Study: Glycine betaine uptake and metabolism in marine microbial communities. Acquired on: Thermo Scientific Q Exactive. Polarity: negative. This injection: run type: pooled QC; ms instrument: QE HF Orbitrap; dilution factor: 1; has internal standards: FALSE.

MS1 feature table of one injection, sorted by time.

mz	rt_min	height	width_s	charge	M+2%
118.040	6.67	4.3e5	15	-	-
130.040	6.67	4.2e5	6	-	-
148.051	6.67	4.2e5	8	-	-
122.035	6.67	3.6e5	3	-	-
175.062	6.67	2.9e5	15	-	-
177.078	6.67	2.3e5	12	-	-
95.024	6.67	2.1e5	9	-	-
99.019	6.67	2.0e5	6	-	-
111.019	6.67	1.0e5	11	-	-
237.125	6.70	4.9e5	136	-	-
60.957	6.70	3.3e5	35	-	-
294.904	6.72	4.2e5	44	-	-
96.008	6.72	9.8e4	6	-	-
400.869	6.75	2.9e5	38	-	-
60.967	6.76	3.7e5	16	-	-
112.998	6.76	1.2e5	8	-	-
154.087	6.78	9.9e4	8	-	-
148.051	6.80	5.6e5	6	-	-
68.013	6.80	5.2e5	4	-	-
136.051	6.80	4.7e5	10	-	-
82.029	6.80	4.5e5	7	-	-
130.040	6.80	4.3e5	9	-	-
157.051	6.80	3.8e5	9	-	-
60.974	6.80	2.0e5	51	-	-
146.965	6.81	1.2e5	25	-	-
123.901	6.83	2.7e5	68	-	-
210.059	6.83	1.3e5	12	-	-
228.040	6.84	2.1e5	43	-	-
102.055	6.86	1.3e5	21	-	-
129.055	6.86	7.7e4	8	-	-
120.056	6.91	5.7e5	6	-	-
186.078	6.91	2.2e5	7	-	-
118.040	6.92	4.6e5	9	-	-
440.861	6.92	1.7e5	9	-	-
227.202	6.92	1.3e5	9	-	-
162.959	6.94	5.8e5	58	-	-
60.967	6.95	2.5e5	12	-	-
114.935	6.97	5.2e5	30	-	-
228.041	6.97	2.1e5	46	-	-
164.071	6.97	1.6e5	27	-	-
184.007	6.97	1.3e5	7	-	-
334.897	7.00	3.3e5	46	-	-
312.012	7.00	9.9e4	13	-	-
61.004	7.02	2.1e5	31	-	-
121.051	7.03	6.5e5	9	-	-
136.051	7.03	6.3e5	5	-	-
68.013	7.03	6.3e5	7	-	-
105.045	7.03	5.8e5	8	-	-
150.066	7.03	5.7e5	6	-	-
163.062	7.03	5.5e5	6	-	-
148.051	7.03	5.2e5	8	-	-
147.067	7.03	4.8e5	8	-	-
157.051	7.03	4.7e5	8	-	-
111.055	7.03	4.7e5	7	-	-
133.051	7.03	4.6e5	9	-	-
110.035	7.03	4.1e5	10	-	-
81.045	7.03	3.7e5	6	-	-
124.051	7.03	3.6e5	5	-	-
86.024	7.03	3.5e5	6	-	-
189.078	7.03	3.2e5	7	-	-
96.056	7.03	2.7e5	5	-	-
172.062	7.03	2.7e5	10	-	-
114.019	7.03	1.8e5	8	-	-
188.093	7.03	1.1e5	11	-	-
134.035	7.05	5.5e5	9	-	-
123.055	7.05	3.9e5	8	-	-
95.024	7.05	3.0e5	6	-	-
60.967	7.05	2.7e5	23	-	-
175.062	7.05	2.6e5	9	-	-
97.040	7.05	2.3e5	6	-	-
210.059	7.05	2.0e5	15	-	-
112.998	7.05	1.5e5	16	-	-
185.083	7.05	1.4e5	12	-	-
328.880	7.05	1.2e5	5	-	-
130.040	7.08	6.2e5	7	-	-
60.979	7.08	1.9e5	17	-	-
158.071	7.08	9.3e4	4	-	-
121.029	7.11	3.2e5	14	-	-
140.965	7.11	1.1e5	9	-	-
208.061	7.13	8.2e4	10	-	-
126.997	7.14	3.0e5	5	-	-
222.915	7.14	1.5e5	28	-	-
138.019	7.16	1.0e5	17	-	-
112.985	7.17	1.2e5	14	-	-
126.997	7.19	3.6e5	4	-	-
194.906	7.19	1.3e5	19	-	-
120.056	7.22	6.6e5	4	-	-
131.035	7.22	6.3e5	6	-	-
130.040	7.22	5.7e5	4	-	-
82.040	7.22	5.4e5	5	-	-
134.035	7.22	4.9e5	6	-	-
121.051	7.22	4.8e5	5	-	-
133.051	7.22	4.5e5	4	-	-
65.013	7.22	4.3e5	7	-	-
157.051	7.22	4.0e5	6	-	-
82.029	7.22	3.9e5	6	-	-
159.067	7.22	3.9e5	9	-	-
68.013	7.22	3.8e5	9	-	-
118.040	7.22	3.8e5	5	-	-
186.078	7.22	3.8e5	4	-	-
111.055	7.22	2.4e5	12	-	-
124.051	7.22	2.3e5	9	-	-
173.083	7.22	1.7e5	5	-	-
114.019	7.22	1.5e5	8	-	-
60.974	7.24	1.8e5	12	-	-
99.925	7.24	1.4e5	28	-	-
92.049	7.25	1.2e5	13	-	-
209.969	7.25	1.0e5	6	-	-
126.997	7.27	6.0e5	7	-	-
292.931	7.27	1.7e5	30	-	-
87.008	7.30	8.5e4	11	-	-
105.935	7.32	1.9e5	46	-	-
222.915	7.32	1.5e5	30	-	-
144.957	7.35	1.4e5	30	-	-
215.074	7.38	2.3e5	42	-	-
129.091	7.38	1.0e5	11	-	-
229.145	7.40	9.6e4	8	-	-
145.051	7.41	5.1e5	7	-	-
252.938	7.41	2.9e5	19	-	-
186.965	7.41	2.1e5	21	-	-
164.035	7.41	1.9e5	24	-	-
121.051	7.43	5.0e5	6	-	-
130.040	7.43	3.8e5	8	-	-
133.051	7.43	3.3e5	6	-	-
171.067	7.43	2.7e5	11	-	-
186.078	7.43	2.4e5	7	-	-
144.056	7.43	2.3e5	6	-	-
147.067	7.43	1.3e5	8	-	-
175.062	7.43	1.3e5	7	-	-
173.082	7.43	1.3e5	9	-	-
112.998	7.43	1.1e5	26	-	-
102.055	7.43	7.5e4	10	-	-
79.956	7.44	1.9e5	18	-	-
209.969	7.44	1.3e5	14	-	-
99.925	7.44	1.0e5	10	-	-
106.980	7.46	1.3e5	15	-	-
65.013	7.47	6.3e5	6	-	-
114.935	7.47	5.2e5	17	-	-
92.024	7.47	4.0e5	9	-	-
99.019	7.47	1.9e5	8	-	-
138.066	7.47	1.4e5	14	-	-
115.033	7.47	1.2e5	9	-	-
146.973	7.49	1.9e5	33	-	-
122.975	7.49	1.0e5	5	-	-
100.039	7.49	7.7e4	8	-	-
82.040	7.51	4.9e5	9	-	-
180.958	7.54	1.7e5	19	-	-
115.039	7.54	1.6e5	18	-	-
358.903	7.54	1.2e5	10	-	-
76.969	7.55	1.1e5	14	-	-
560.877	7.55	1.1e5	16	-	-
138.019	7.55	8.6e4	7	-	-
114.935	7.59	5.1e5	6	-	-
61.004	7.59	3.9e5	4	-	-
61.036	7.59	3.5e5	97	-	-
61.005	7.59	1.8e5	6	-	-
156.942	7.59	1.3e5	48	-	-
105.045	7.60	6.4e5	3	-	-
133.051	7.60	4.3e5	6	-	-
150.067	7.60	4.0e5	6	-	-
134.035	7.60	3.8e5	6	-	-
163.062	7.60	3.8e5	5	-	-
136.051	7.60	3.7e5	6	-	-
122.035	7.60	3.0e5	4	-	-
162.067	7.60	2.0e5	13	-	-
125.899	7.60	8.3e4	22	-	-
284.268	7.62	1.3e5	35	-	-
140.965	7.63	1.4e5	9	-	-
400.868	7.63	1.0e5	12	-	-
208.061	7.63	8.6e4	6	-	-
60.974	7.65	1.7e5	16	-	-
246.930	7.65	1.5e5	13	-	-
101.023	7.65	1.3e5	24	-	-
60.967	7.68	2.5e5	9	-	-
60.967	7.69	3.4e5	14	-	-
61.010	7.69	1.4e5	16	-	-
184.007	7.71	9.1e4	11	-	-
95.024	7.72	1.2e5	7	-	-
138.066	7.72	1.2e5	9	-	-
94.992	7.72	1.0e5	4	-	-
145.051	7.74	4.3e5	19	-	-
283.130	7.74	3.7e5	16	-	-
118.040	7.74	3.0e5	11	-	-
131.035	7.74	2.5e5	10	-	-
147.067	7.74	1.4e5	5	-	-
175.062	7.74	1.3e5	6	-	-
122.035	7.74	1.2e5	6	-	-
224.876	7.74	9.4e4	4	-	-
114.935	7.75	4.1e5	17	-	-
60.979	7.75	2.2e5	19	-	-
89.023	7.75	9.3e4	8	-	-
228.033	7.77	1.5e5	11	-	-
146.024	7.77	1.3e5	15	-	-
118.910	7.80	9.5e4	6	-	-
224.763	7.84	2.9e5	41	-	-
388.640	7.84	9.4e4	4	-	-
167.851	7.87	4.0e5	56	-	-
93.033	7.87	3.0e5	16	-	-
208.061	7.87	1.5e5	10	-	-
171.847	7.89	2.0e5	48	-	-
